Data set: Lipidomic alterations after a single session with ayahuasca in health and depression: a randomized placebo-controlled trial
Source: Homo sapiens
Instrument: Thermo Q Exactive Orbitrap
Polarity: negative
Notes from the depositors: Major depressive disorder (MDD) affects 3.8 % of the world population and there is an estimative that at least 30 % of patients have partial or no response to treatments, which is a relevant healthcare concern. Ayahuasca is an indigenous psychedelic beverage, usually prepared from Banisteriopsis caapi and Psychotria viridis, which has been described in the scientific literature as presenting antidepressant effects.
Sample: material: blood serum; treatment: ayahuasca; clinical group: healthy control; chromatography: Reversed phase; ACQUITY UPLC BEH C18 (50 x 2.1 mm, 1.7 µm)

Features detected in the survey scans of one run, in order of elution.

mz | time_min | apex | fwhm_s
175.025 | 0.06 | 2.1e5 | 14
297.280 | 0.09 | 9.4e4 | 9
426.054 | 0.09 | 8.6e4 | 7
563.997 | 0.09 | 7.2e4 | 6
564.994 | 0.11 | 1.3e5 | 6
167.002 | 0.12 | 9.3e4 | 5
465.431 | 0.13 | 1.2e5 | 3
500.152 | 0.13 | 1.0e5 | 12
330.842 | 0.13 | 9.7e4 | 6
173.009 | 0.13 | 8.2e4 | 6
259.916 | 0.13 | 8.0e4 | 7
189.041 | 0.14 | 2.8e5 | 12
577.127 | 0.14 | 1.9e5 | 10
549.095 | 0.14 | 1.1e5 | 9
175.098 | 0.14 | 1.1e5 | 67
591.142 | 0.14 | 8.3e4 | 9
171.020 | 0.14 | 7.8e4 | 63
139.023 | 0.14 | 7.6e4 | 9
333.156 | 0.14 | 7.4e4 | 18
340.931 | 0.15 | 3.4e5 | 5
191.020 | 0.15 | 2.2e5 | 9
174.937 | 0.15 | 1.9e5 | 6
208.948 | 0.15 | 1.1e5 | 9
208.854 | 0.15 | 1.1e5 | 15
217.035 | 0.15 | 1.1e5 | 10
131.035 | 0.15 | 1.1e5 | 10
271.228 | 0.15 | 8.9e4 | 39
327.254 | 0.15 | 8.7e4 | 27
108.996 | 0.15 | 8.6e4 | 9
514.168 | 0.15 | 7.8e4 | 4
163.025 | 0.17 | 2.1e5 | 8
418.908 | 0.17 | 2.0e5 | 5
504.857 | 0.17 | 1.3e5 | 12
262.953 | 0.17 | 1.2e5 | 8
235.046 | 0.17 | 1.1e5 | 9
272.922 | 0.17 | 1.1e5 | 9
412.841 | 0.17 | 1.1e5 | 13
369.301 | 0.17 | 1.1e5 | 5
532.888 | 0.17 | 9.0e4 | 15
268.946 | 0.17 | 8.8e4 | 9
